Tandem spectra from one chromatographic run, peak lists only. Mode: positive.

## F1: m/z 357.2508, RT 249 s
• 84.084 / 999
• 129.106 / 94
• 130.091 / 820
• 133.106 / 108
• 147.120 / 305
• 193.129 / 76
• 275.221 / 155
• 293.233 / 192
• 321.229 / 83
• 357.251 / 131

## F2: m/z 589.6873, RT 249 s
• 89.063 / 745
• 133.090 / 999
• 177.118 / 365
• 349.196 / 216
• 393.224 / 280
• 437.252 / 395
• 466.249 / 438
• 481.278 / 589
• 525.307 / 504
• 569.333 / 491

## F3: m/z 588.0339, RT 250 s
• 89.063 / 778
• 133.090 / 999
• 177.119 / 385
• 180.107 / 238
• 393.225 / 291
• 437.251 / 389
• 466.251 / 380
• 481.281 / 501
• 525.308 / 482
• 569.335 / 419

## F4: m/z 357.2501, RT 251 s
• 84.083 / 999
• 105.073 / 117
• 130.090 / 833
• 133.104 / 163
• 147.121 / 390
• 163.080 / 93
• 193.130 / 140
• 275.221 / 154
• 293.230 / 269
• 357.247 / 136

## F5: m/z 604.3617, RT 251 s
• 89.062 / 599
• 133.090 / 999
• 180.108 / 941
• 315.144 / 317
• 349.197 / 280
• 393.223 / 279
• 437.248 / 288
• 481.278 / 478
• 525.306 / 489
• 569.333 / 387

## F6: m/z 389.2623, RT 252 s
• 180.109 / 27
• 189.112 / 34
• 204.106 / 23
• 217.089 / 41
• 233.104 / 42
• 247.096 / 30
• 373.215 / 20
• 387.195 / 23
• 387.251 / 45
• 389.262 / 999

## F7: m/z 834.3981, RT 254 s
• 180.107 / 999
• 181.110 / 113
• 305.194 / 126
• 530.211 / 182
• 531.214 / 53

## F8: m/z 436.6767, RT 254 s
• 126.094 / 73
• 138.095 / 82
• 180.106 / 999
• 181.109 / 125
• 417.236 / 87
• 417.275 / 99
• 419.250 / 72
• 434.237 / 155
• 434.270 / 144
• 434.308 / 101

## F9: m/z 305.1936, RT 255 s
• 93.072 / 103
• 105.072 / 86
• 120.085 / 95
• 131.005 / 93
• 133.104 / 118
• 138.095 / 111
• 180.107 / 999
• 289.234 / 92
• 290.221 / 245
• 303.164 / 436

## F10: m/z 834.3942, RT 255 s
• 180.106 / 999
• 181.109 / 114
• 305.193 / 121
• 530.208 / 174
• 531.211 / 53

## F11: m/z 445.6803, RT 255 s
• 128.073 / 152
• 180.106 / 141
• 233.083 / 156
• 322.176 / 65
• 323.183 / 305
• 324.186 / 42
• 428.326 / 270
• 429.325 / 60
• 430.342 / 999
• 431.344 / 172

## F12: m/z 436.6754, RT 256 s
• 126.096 / 96
• 180.106 / 999
• 181.110 / 108
• 209.085 / 91
• 233.085 / 83
• 417.269 / 128
• 419.217 / 81
• 419.254 / 92
• 434.234 / 228
• 434.267 / 197

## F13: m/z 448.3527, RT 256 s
• 128.073 / 223
• 180.105 / 163
• 322.174 / 65
• 323.183 / 346
• 324.186 / 79
• 428.326 / 999
• 429.330 / 268
• 430.341 / 757
• 431.346 / 248
• 446.290 / 41

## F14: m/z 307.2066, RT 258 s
• 83.087 / 46
• 122.098 / 774
• 123.102 / 73
• 126.093 / 85
• 164.110 / 138
• 182.121 / 999
• 183.124 / 84
• 247.185 / 154

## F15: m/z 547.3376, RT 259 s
• 272.156 / 304
• 297.164 / 339
• 298.172 / 999
• 299.177 / 212
• 337.111 / 164
• 420.237 / 119
• 422.252 / 654
• 423.255 / 282
• 545.323 / 145
• 547.338 / 653

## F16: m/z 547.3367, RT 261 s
• 272.155 / 314
• 297.165 / 308
• 298.171 / 999
• 299.175 / 202
• 329.188 / 195
• 337.111 / 291
• 422.251 / 545
• 423.254 / 218
• 545.323 / 248
• 547.337 / 546

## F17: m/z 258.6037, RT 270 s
• 105.033 / 999
• 106.037 / 87
• 160.991 / 72
• 163.076 / 405
• 164.079 / 45
• 179.002 / 153
• 197.013 / 255
• 215.023 / 357

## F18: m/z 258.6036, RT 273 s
• 95.049 / 40
• 105.033 / 999
• 106.037 / 91
• 160.991 / 75
• 163.075 / 377
• 164.079 / 52
• 179.002 / 169
• 197.013 / 295
• 215.023 / 363

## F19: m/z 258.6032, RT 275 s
• 95.048 / 52
• 105.033 / 999
• 106.036 / 106
• 160.992 / 175
• 163.075 / 380
• 179.001 / 368
• 197.012 / 556
• 198.016 / 53
• 215.023 / 772
• 216.026 / 71

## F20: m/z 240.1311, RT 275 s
• 77.039 / 44
• 95.049 / 57
• 105.033 / 999
• 106.036 / 100
• 163.075 / 207

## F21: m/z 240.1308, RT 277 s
• 77.038 / 40
• 95.049 / 60
• 105.033 / 999
• 106.036 / 105
• 163.075 / 221

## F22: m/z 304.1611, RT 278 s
• 80.049 / 812
• 105.032 / 348
• 179.001 / 494
• 197.012 / 734
• 215.022 / 999
• 231.090 / 371
• 247.086 / 200
• 251.095 / 167
• 269.105 / 638
• 287.116 / 802

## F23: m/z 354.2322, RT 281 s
• 166.087 / 154
• 180.100 / 342
• 269.102 / 165
• 287.114 / 338
• 289.226 / 169
• 307.235 / 212
• 351.183 / 174
• 351.208 / 171
• 352.218 / 581
• 354.234 / 999

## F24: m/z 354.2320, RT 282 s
• 95.085 / 358
• 149.095 / 482
• 166.085 / 341
• 180.101 / 970
• 203.059 / 343
• 289.232 / 663
• 307.234 / 999
• 352.217 / 675
• 352.271 / 391
• 354.233 / 871

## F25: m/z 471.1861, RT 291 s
• 227.057 / 287
• 233.076 / 200
• 245.067 / 750
• 261.107 / 572
• 263.079 / 788
• 283.084 / 125
• 301.093 / 728
• 319.104 / 324
• 469.284 / 133
• 471.187 / 999

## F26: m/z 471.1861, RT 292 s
• 180.101 / 130
• 227.057 / 228
• 233.076 / 227
• 245.068 / 657
• 261.107 / 999
• 263.078 / 768
• 301.094 / 579
• 319.103 / 227
• 469.277 / 128
• 471.186 / 764

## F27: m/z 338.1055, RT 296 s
• 93.069 / 123
• 94.065 / 134
• 95.072 / 167
• 105.068 / 155
• 107.084 / 157
• 133.100 / 177
• 149.057 / 131
• 150.127 / 999
• 322.239 / 128
• 338.104 / 201

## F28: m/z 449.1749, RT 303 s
• 133.064 / 63
• 145.101 / 72
• 229.067 / 62
• 309.255 / 92
• 333.093 / 219
• 334.097 / 40
• 355.259 / 60
• 447.235 / 72
• 447.271 / 118
• 449.176 / 999

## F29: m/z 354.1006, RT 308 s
• 95.084 / 193
• 105.069 / 224
• 109.100 / 218
• 121.101 / 195
• 145.100 / 191
• 241.108 / 203
• 259.116 / 197
• 285.096 / 296
• 303.111 / 343
• 354.103 / 999

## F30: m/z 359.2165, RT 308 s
• 105.033 / 485
• 109.104 / 61
• 133.101 / 93
• 149.022 / 69
• 149.058 / 148
• 163.075 / 390
• 193.047 / 127
• 357.254 / 77
• 357.293 / 73
• 359.219 / 999

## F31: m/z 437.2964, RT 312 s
• 144.079 / 47
• 204.171 / 50
• 267.206 / 41
• 276.194 / 64
• 339.224 / 44
• 435.269 / 999

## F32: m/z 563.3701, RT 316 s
• 180.099 / 12
• 227.128 / 10
• 261.110 / 22
• 323.182 / 17
• 543.327 / 9
• 545.340 / 9
• 560.326 / 25
• 560.393 / 9
• 561.336 / 190
• 563.372 / 999

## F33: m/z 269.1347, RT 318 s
• 91.052 / 90
• 93.069 / 104
• 105.067 / 99
• 107.083 / 123
• 121.100 / 144
• 123.076 / 77
• 133.100 / 135
• 151.111 / 122
• 249.146 / 234
• 267.155 / 999

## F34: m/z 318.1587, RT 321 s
• 80.050 / 110
• 120.080 / 79
• 138.091 / 80
• 149.059 / 89
• 150.062 / 107
• 180.101 / 999
• 181.104 / 101
• 206.049 / 204
• 224.058 / 379
• 242.069 / 472

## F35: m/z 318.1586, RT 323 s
• 80.049 / 117
• 137.059 / 122
• 138.091 / 116
• 149.058 / 165
• 150.064 / 144
• 180.101 / 999
• 181.105 / 109
• 206.048 / 274
• 224.059 / 431
• 242.069 / 431

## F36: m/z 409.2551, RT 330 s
• 95.084 / 45
• 114.090 / 39
• 145.100 / 43
• 147.116 / 50
• 269.133 / 48
• 357.279 / 58
• 385.191 / 75
• 407.202 / 47
• 407.235 / 132
• 409.254 / 999

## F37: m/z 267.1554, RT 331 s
• 93.070 / 120
• 95.085 / 85
• 135.117 / 81
• 199.062 / 86
• 209.058 / 92
• 217.075 / 91
• 249.148 / 157
• 265.141 / 100
• 265.266 / 112
• 267.156 / 999

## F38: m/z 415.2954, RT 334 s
• 95.084 / 44
• 107.086 / 48
• 133.100 / 45
• 147.116 / 90
• 161.132 / 48
• 211.152 / 52
• 357.279 / 121
• 381.310 / 57
• 413.267 / 999
• 415.301 / 819

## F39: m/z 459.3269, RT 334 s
• 109.101 / 25
• 145.100 / 26
• 147.117 / 27
• 159.119 / 24
• 298.273 / 31
• 415.273 / 42
• 447.245 / 28
• 457.260 / 39
• 457.324 / 225
• 459.329 / 999

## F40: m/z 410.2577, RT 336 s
• 145.101 / 338
• 215.179 / 205
• 309.257 / 999
• 310.261 / 230
• 337.252 / 288
• 355.263 / 901
• 356.267 / 195
• 373.273 / 198
• 392.248 / 211
• 401.252 / 225

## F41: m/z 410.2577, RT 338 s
• 145.100 / 304
• 215.179 / 174
• 309.257 / 999
• 310.261 / 212
• 337.252 / 281
• 355.263 / 880
• 356.267 / 209
• 373.273 / 213
• 392.248 / 235
• 401.252 / 249

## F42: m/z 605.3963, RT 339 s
• 309.258 / 331
• 355.263 / 439
• 392.247 / 546
• 401.253 / 999
• 401.755 / 537
• 409.251 / 744
• 409.752 / 348
• 410.257 / 632
• 410.760 / 339
• 418.256 / 350

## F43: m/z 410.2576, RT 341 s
• 145.100 / 552
• 147.116 / 770
• 199.147 / 313
• 309.257 / 618
• 325.253 / 999
• 326.256 / 830
• 353.248 / 336
• 354.252 / 326
• 355.262 / 579
• 372.261 / 364

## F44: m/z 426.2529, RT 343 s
• 147.117 / 257
• 307.242 / 104
• 325.253 / 557
• 326.256 / 99
• 335.236 / 92
• 353.247 / 201
• 371.259 / 200
• 408.239 / 113
• 417.247 / 219
• 426.254 / 999

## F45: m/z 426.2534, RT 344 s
• 145.100 / 157
• 147.117 / 319
• 199.148 / 158
• 307.240 / 128
• 325.254 / 581
• 335.238 / 160
• 353.247 / 201
• 371.260 / 251
• 417.246 / 161
• 426.253 / 999

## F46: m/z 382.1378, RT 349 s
• 105.034 / 153
• 176.994 / 312
• 213.037 / 759
• 245.067 / 175
• 335.144 / 179
• 379.249 / 155
• 379.285 / 157
• 379.336 / 185
• 380.248 / 157
• 382.133 / 999

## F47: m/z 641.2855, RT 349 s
• 227.128 / 856
• 263.082 / 383
• 337.104 / 205
• 453.180 / 917
• 454.184 / 232
• 471.191 / 460
• 638.373 / 262
• 638.420 / 190
• 639.364 / 334
• 641.282 / 999

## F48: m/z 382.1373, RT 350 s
• 107.086 / 121
• 123.116 / 137
• 176.991 / 128
• 195.005 / 139
• 209.070 / 147
• 213.037 / 999
• 243.098 / 139
• 335.145 / 222
• 379.246 / 177
• 382.133 / 862

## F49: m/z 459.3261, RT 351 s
• 97.101 / 38
• 121.101 / 47
• 133.100 / 48
• 147.117 / 45
• 149.097 / 47
• 298.275 / 69
• 375.254 / 43
• 456.320 / 113
• 457.315 / 639
• 459.330 / 999

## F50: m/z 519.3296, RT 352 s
• 431.246 / 43
• 449.260 / 110
• 467.267 / 191
• 468.268 / 52
• 501.318 / 62
• 516.303 / 63
• 516.366 / 64
• 517.317 / 517
• 517.379 / 266
• 519.328 / 999

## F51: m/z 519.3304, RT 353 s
• 95.087 / 41
• 449.258 / 73
• 467.269 / 73
• 487.375 / 90
• 516.322 / 55
• 516.369 / 76
• 517.228 / 49
• 517.314 / 512
• 517.384 / 766
• 519.330 / 999

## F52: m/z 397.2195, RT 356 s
• 105.033 / 429
• 149.060 / 999
• 160.991 / 186
• 179.002 / 271
• 197.012 / 605
• 215.023 / 962
• 267.054 / 220
• 285.066 / 331
• 371.081 / 185
• 389.092 / 141

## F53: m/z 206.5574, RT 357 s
• 77.039 / 131
• 95.049 / 150
• 105.034 / 999
• 106.038 / 81
• 117.001 / 70
• 160.992 / 231
• 179.002 / 622
• 184.005 / 79
• 197.013 / 857
• 198.018 / 80

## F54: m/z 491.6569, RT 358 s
• 105.033 / 440
• 149.060 / 664
• 215.023 / 101
• 285.065 / 88
• 334.097 / 999
• 335.100 / 139
• 371.081 / 148
• 389.092 / 89
• 475.108 / 364
• 476.112 / 103

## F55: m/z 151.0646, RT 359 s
• 77.039 / 265
• 95.049 / 294
• 105.035 / 999
• 106.038 / 119
• 149.060 / 163

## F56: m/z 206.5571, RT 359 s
• 77.039 / 254
• 95.049 / 256
• 105.007 / 93
• 105.034 / 967
• 106.037 / 112
• 116.999 / 74
• 160.992 / 254
• 179.002 / 735
• 197.012 / 999
• 198.017 / 76

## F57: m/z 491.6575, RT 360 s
• 105.033 / 436
• 149.060 / 666
• 215.023 / 95
• 285.065 / 85
• 334.097 / 999
• 335.100 / 133
• 371.081 / 143
• 389.092 / 90
• 475.108 / 354
• 476.112 / 103

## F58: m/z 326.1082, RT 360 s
• 105.033 / 736
• 106.037 / 66
• 149.060 / 999
• 150.063 / 69
• 181.034 / 46
• 199.046 / 128
• 207.052 / 45
• 225.061 / 79
• 303.073 / 49

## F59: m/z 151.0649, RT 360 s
• 77.039 / 272
• 95.049 / 316
• 105.035 / 999
• 106.039 / 121
• 149.060 / 169

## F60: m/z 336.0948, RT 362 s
• 105.034 / 999
• 106.037 / 94
• 149.060 / 904
• 150.063 / 175
• 160.991 / 136
• 179.002 / 283
• 197.012 / 466
• 215.023 / 664
• 267.054 / 75
• 285.065 / 83

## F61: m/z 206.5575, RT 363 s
• 77.039 / 168
• 95.049 / 181
• 105.034 / 999
• 106.038 / 74
• 117.000 / 73
• 160.991 / 266
• 179.003 / 524
• 180.004 / 51
• 197.012 / 873
• 198.018 / 91

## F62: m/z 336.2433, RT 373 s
• 95.084 / 488
• 105.033 / 788
• 149.060 / 611
• 197.013 / 999
• 205.077 / 444
• 215.023 / 925
• 215.064 / 488
• 231.089 / 426
• 233.071 / 707
• 247.086 / 962

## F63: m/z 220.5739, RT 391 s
• 77.038 / 116
• 95.050 / 123
• 105.034 / 821
• 106.046 / 63
• 117.002 / 84
• 160.992 / 228
• 179.002 / 606
• 197.012 / 609
• 215.024 / 999
• 216.027 / 169

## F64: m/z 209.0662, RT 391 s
• 56.968 / 76
• 77.039 / 166
• 84.960 / 185
• 95.049 / 222
• 105.034 / 999
• 117.002 / 96
• 149.061 / 298
• 160.991 / 207
• 179.002 / 352
• 197.013 / 676

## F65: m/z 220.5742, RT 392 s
• 77.038 / 135
• 95.049 / 133
• 105.034 / 756
• 106.036 / 54
• 117.002 / 51
• 160.992 / 225
• 179.003 / 420
• 197.013 / 613
• 215.024 / 999
• 216.027 / 90

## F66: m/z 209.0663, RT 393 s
• 77.039 / 150
• 84.961 / 105
• 95.049 / 208
• 105.034 / 999
• 117.002 / 69
• 149.060 / 182
• 160.992 / 119
• 179.002 / 254
• 197.013 / 384
• 203.058 / 46

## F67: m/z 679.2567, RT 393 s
• 337.107 / 999
• 338.110 / 214
• 365.138 / 619
• 366.141 / 148
• 676.406 / 43

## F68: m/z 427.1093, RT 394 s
• 105.034 / 999
• 145.062 / 141
• 160.992 / 93
• 163.076 / 348
• 179.001 / 199
• 197.013 / 390
• 215.024 / 595
• 399.115 / 139
• 417.128 / 84
• 427.109 / 442

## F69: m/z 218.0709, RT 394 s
• 77.039 / 106
• 95.048 / 115
• 105.034 / 644
• 150.984 / 82
• 160.991 / 60
• 179.002 / 383
• 184.003 / 57
• 197.013 / 655
• 215.024 / 999
• 216.027 / 49

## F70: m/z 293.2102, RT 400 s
• 105.034 / 684
• 137.012 / 101
• 145.018 / 117
• 149.061 / 312
• 160.993 / 224
• 163.028 / 219
• 179.002 / 504
• 181.039 / 139
• 197.013 / 586
• 215.023 / 999

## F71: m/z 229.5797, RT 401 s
• 77.039 / 73
• 95.049 / 94
• 105.035 / 731
• 160.992 / 200
• 179.003 / 408
• 197.013 / 659
• 215.024 / 999
• 216.028 / 41

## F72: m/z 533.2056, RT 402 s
• 105.034 / 978
• 163.076 / 999
• 215.024 / 140
• 301.111 / 311
• 362.131 / 862
• 381.104 / 135
• 399.115 / 485
• 503.143 / 956
• 504.145 / 302
• 521.152 / 281

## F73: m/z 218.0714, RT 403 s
• 77.041 / 82
• 95.050 / 187
• 105.035 / 999
• 150.985 / 91
• 160.993 / 168
• 168.996 / 71
• 179.003 / 538
• 197.014 / 577
• 215.024 / 962
• 216.027 / 52

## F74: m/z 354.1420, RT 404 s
• 95.050 / 50
• 105.034 / 999
• 106.036 / 87
• 163.077 / 394
• 181.036 / 41
• 199.047 / 57
• 303.072 / 74

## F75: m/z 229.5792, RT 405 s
• 77.039 / 85
• 95.050 / 122
• 105.035 / 808
• 117.002 / 49
• 160.992 / 209
• 179.003 / 431
• 197.014 / 739
• 215.024 / 999
• 216.028 / 45

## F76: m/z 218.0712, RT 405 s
• 77.039 / 130
• 95.049 / 97
• 105.034 / 893
• 106.037 / 50
• 117.000 / 58
• 150.985 / 79
• 160.992 / 287
• 179.002 / 479
• 197.015 / 878
• 215.025 / 999

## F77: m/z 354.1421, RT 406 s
• 105.034 / 999
• 106.037 / 53
• 163.076 / 315
• 164.081 / 43
• 199.046 / 48

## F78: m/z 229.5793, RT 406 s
• 77.039 / 67
• 95.050 / 117
• 105.034 / 800
• 160.992 / 169
• 179.003 / 407
• 197.014 / 692
• 215.024 / 999

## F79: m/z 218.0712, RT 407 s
• 77.039 / 145
• 95.049 / 181
• 105.035 / 786
• 106.038 / 86
• 150.985 / 98
• 160.990 / 173
• 179.003 / 585
• 197.013 / 764
• 215.025 / 999
• 216.030 / 62

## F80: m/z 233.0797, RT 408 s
• 77.039 / 85
• 95.050 / 87
• 105.034 / 763
• 106.038 / 78
• 160.992 / 243
• 179.003 / 495
• 197.014 / 758
• 198.018 / 57
• 215.024 / 999
• 216.027 / 81

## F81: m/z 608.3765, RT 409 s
• 89.060 / 608
• 133.086 / 999
• 144.078 / 451
• 177.113 / 598
• 247.207 / 593
• 291.235 / 362
• 407.207 / 515
• 451.233 / 643
• 495.260 / 415
• 605.427 / 982

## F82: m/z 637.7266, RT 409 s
• 89.060 / 384
• 133.086 / 640
• 144.078 / 316
• 166.091 / 324
• 177.114 / 386
• 247.207 / 363
• 337.207 / 999
• 355.219 / 414
• 407.208 / 298
• 451.234 / 405

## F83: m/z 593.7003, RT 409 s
• 89.060 / 679
• 133.086 / 999
• 144.078 / 596
• 166.092 / 422
• 177.113 / 728
• 247.207 / 697
• 301.157 / 535
• 407.206 / 599
• 451.233 / 594
• 495.258 / 430

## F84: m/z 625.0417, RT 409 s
• 133.087 / 66
• 177.113 / 43
• 451.233 / 42
• 477.993 / 43
• 540.009 / 101
• 622.033 / 999
• 622.699 / 100
• 623.035 / 262
• 623.368 / 55
• 625.040 / 425

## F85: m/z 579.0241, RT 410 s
• 89.060 / 602
• 121.065 / 411
• 133.086 / 999
• 144.078 / 460
• 177.113 / 690
• 247.207 / 625
• 291.233 / 392
• 407.206 / 535
• 451.233 / 584
• 495.260 / 475

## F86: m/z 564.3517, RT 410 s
• 89.061 / 490
• 133.087 / 654
• 177.114 / 419
• 247.208 / 388
• 407.208 / 400
• 451.235 / 458
• 495.262 / 326
• 561.402 / 999
• 561.493 / 324
• 562.406 / 409

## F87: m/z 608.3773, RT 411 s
• 89.060 / 216
• 133.087 / 388
• 144.078 / 193
• 166.092 / 148
• 177.114 / 212
• 247.208 / 248
• 407.210 / 173
• 451.234 / 213
• 605.430 / 999
• 606.434 / 378

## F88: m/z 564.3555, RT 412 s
• 89.061 / 213
• 121.066 / 140
• 133.088 / 334
• 177.115 / 196
• 247.211 / 194
• 407.212 / 168
• 451.240 / 205
• 495.265 / 131
• 561.408 / 999
• 562.411 / 384

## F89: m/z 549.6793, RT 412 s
• 89.061 / 666
• 121.066 / 521
• 133.088 / 999
• 144.079 / 348
• 177.116 / 557
• 247.210 / 618
• 291.237 / 323
• 407.211 / 590
• 451.239 / 658
• 495.265 / 431

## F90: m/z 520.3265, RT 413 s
• 89.061 / 115
• 121.066 / 95
• 133.088 / 139
• 177.114 / 78
• 247.210 / 98
• 407.212 / 108
• 451.238 / 111
• 495.267 / 69
• 517.381 / 999
• 518.384 / 394

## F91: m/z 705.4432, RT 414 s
• 89.062 / 40
• 133.089 / 63
• 144.081 / 37
• 177.117 / 39
• 247.212 / 55
• 291.240 / 38
• 451.243 / 31
• 702.432 / 56
• 702.937 / 45
• 705.443 / 999

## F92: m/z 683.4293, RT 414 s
• 89.062 / 35
• 133.089 / 62
• 144.081 / 33
• 177.117 / 36
• 247.212 / 51
• 291.239 / 34
• 451.242 / 30
• 680.420 / 62
• 680.923 / 56
• 683.429 / 999

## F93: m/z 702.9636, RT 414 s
• 89.062 / 583
• 133.089 / 999
• 144.081 / 380
• 166.095 / 278
• 177.117 / 575
• 247.212 / 761
• 291.240 / 588
• 407.216 / 275
• 451.242 / 341
• 495.269 / 253

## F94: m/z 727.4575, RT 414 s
• 89.062 / 44
• 133.089 / 74
• 144.080 / 44
• 177.117 / 44
• 247.212 / 58
• 291.240 / 45
• 451.242 / 38
• 724.447 / 52
• 724.952 / 50
• 727.456 / 999

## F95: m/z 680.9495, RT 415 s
• 89.062 / 543
• 121.067 / 306
• 133.089 / 999
• 144.081 / 361
• 166.095 / 336
• 177.117 / 577
• 247.212 / 789
• 291.240 / 536
• 407.214 / 307
• 451.242 / 351

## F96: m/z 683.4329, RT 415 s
• 89.062 / 40
• 133.090 / 68
• 144.081 / 28
• 177.117 / 35
• 247.213 / 53
• 291.241 / 33
• 451.245 / 30
• 680.422 / 65
• 680.924 / 55
• 683.432 / 999

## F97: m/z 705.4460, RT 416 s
• 89.062 / 34
• 133.090 / 58
• 144.081 / 35
• 177.117 / 36
• 247.213 / 47
• 291.241 / 37
• 451.244 / 30
• 702.436 / 65
• 702.939 / 47
• 705.446 / 999

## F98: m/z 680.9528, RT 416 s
• 89.062 / 514
• 121.068 / 282
• 133.090 / 999
• 144.081 / 401
• 166.096 / 333
• 177.117 / 652
• 247.213 / 800
• 291.241 / 574
• 407.216 / 332
• 451.243 / 400

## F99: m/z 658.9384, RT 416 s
• 89.062 / 503
• 121.068 / 309
• 133.090 / 999
• 144.081 / 395
• 166.096 / 298
• 177.117 / 552
• 247.213 / 786
• 291.240 / 533
• 407.216 / 319
• 451.244 / 368

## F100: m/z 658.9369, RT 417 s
• 89.062 / 457
• 133.089 / 999
• 144.081 / 435
• 166.095 / 314
• 177.117 / 559
• 247.213 / 754
• 291.240 / 506
• 407.215 / 317
• 451.243 / 351
• 495.271 / 254

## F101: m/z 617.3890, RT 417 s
• 89.062 / 28
• 133.090 / 45
• 144.081 / 24
• 177.117 / 25
• 247.213 / 39
• 451.244 / 26
• 614.380 / 88
• 614.882 / 58
• 615.385 / 30
• 617.389 / 999

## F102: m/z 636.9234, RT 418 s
• 89.062 / 610
• 121.067 / 353
• 133.089 / 999
• 144.081 / 445
• 166.095 / 333
• 177.117 / 594
• 247.213 / 855
• 291.240 / 591
• 407.215 / 379
• 451.243 / 424

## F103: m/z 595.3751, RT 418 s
• 89.062 / 27
• 121.068 / 21
• 133.089 / 42
• 177.117 / 22
• 247.213 / 37
• 451.244 / 24
• 592.366 / 95
• 592.867 / 61
• 593.368 / 29
• 595.375 / 999

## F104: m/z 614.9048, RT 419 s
• 89.061 / 541
• 121.067 / 376
• 133.088 / 999
• 144.079 / 492
• 166.094 / 395
• 177.116 / 617
• 247.210 / 786
• 291.238 / 500
• 407.213 / 357
• 451.239 / 403

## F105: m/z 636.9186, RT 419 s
• 89.061 / 639
• 121.067 / 432
• 133.088 / 994
• 144.080 / 545
• 177.116 / 650
• 247.211 / 999
• 291.237 / 549
• 451.239 / 463
• 633.432 / 658
• 634.435 / 409

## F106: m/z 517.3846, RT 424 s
• 89.063 / 17
• 133.090 / 17
• 177.117 / 15
• 251.088 / 6
• 449.270 / 8
• 514.311 / 8
• 514.806 / 6
• 515.335 / 16
• 515.382 / 23
• 517.387 / 999

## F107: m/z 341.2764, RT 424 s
• 105.036 / 245
• 105.071 / 18
• 109.104 / 21
• 161.137 / 21
• 163.080 / 163
• 164.084 / 17
• 251.087 / 20
• 277.104 / 25
• 339.229 / 36
• 341.276 / 999

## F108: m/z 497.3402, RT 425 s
• 89.063 / 41
• 133.091 / 47
• 155.017 / 72
• 241.225 / 32
• 431.265 / 38
• 449.275 / 134
• 494.332 / 122
• 494.835 / 80
• 495.322 / 59
• 497.341 / 999

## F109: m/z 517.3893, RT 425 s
• 89.063 / 20
• 133.091 / 31
• 144.083 / 8
• 177.120 / 15
• 221.148 / 5
• 251.088 / 8
• 277.106 / 6
• 515.337 / 15
• 515.386 / 14
• 517.393 / 999

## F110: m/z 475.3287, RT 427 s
• 472.320 / 77
• 472.823 / 56
• 473.367 / 999
• 475.329 / 438

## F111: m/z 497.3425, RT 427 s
• 89.064 / 29
• 133.092 / 44
• 155.018 / 36
• 177.119 / 24
• 241.227 / 22
• 479.385 / 18
• 494.334 / 110
• 494.837 / 83
• 495.327 / 46
• 497.343 / 999

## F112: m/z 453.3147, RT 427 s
• 89.064 / 46
• 133.090 / 55
• 144.083 / 24
• 177.120 / 27
• 251.092 / 31
• 428.294 / 28
• 450.306 / 268
• 450.805 / 186
• 451.306 / 60
• 453.314 / 999

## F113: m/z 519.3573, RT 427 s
• 133.091 / 33
• 516.348 / 94
• 516.849 / 76
• 517.395 / 694
• 519.357 / 999

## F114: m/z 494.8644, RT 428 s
• 89.064 / 751
• 98.988 / 254
• 133.092 / 999
• 155.018 / 708
• 165.097 / 236
• 177.120 / 651
• 221.148 / 239
• 251.092 / 339
• 289.176 / 261
• 479.387 / 277

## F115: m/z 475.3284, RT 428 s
• 89.064 / 44
• 133.091 / 42
• 165.098 / 40
• 472.320 / 183
• 472.821 / 114
• 473.366 / 907
• 475.329 / 999

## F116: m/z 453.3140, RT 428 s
• 85.104 / 22
• 89.064 / 42
• 133.091 / 45
• 251.091 / 30
• 277.109 / 33
• 428.291 / 33
• 450.305 / 312
• 450.807 / 207
• 451.310 / 59
• 453.314 / 999

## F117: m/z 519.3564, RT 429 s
• 89.063 / 26
• 133.092 / 36
• 177.120 / 21
• 516.348 / 97
• 516.849 / 70
• 517.394 / 340
• 519.356 / 999

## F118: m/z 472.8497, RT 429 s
• 89.063 / 816
• 133.091 / 999
• 144.084 / 240
• 165.098 / 282
• 177.120 / 498
• 251.090 / 337
• 277.109 / 255
• 333.202 / 313
• 450.305 / 276
• 471.323 / 343

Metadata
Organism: Homo sapiens
MS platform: impact
Preparation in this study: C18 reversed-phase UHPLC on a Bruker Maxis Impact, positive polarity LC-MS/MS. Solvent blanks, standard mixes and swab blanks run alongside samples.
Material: Urine
Method: C18 RP-UHPLC, positive mode, Bruker Maxis Impact
Data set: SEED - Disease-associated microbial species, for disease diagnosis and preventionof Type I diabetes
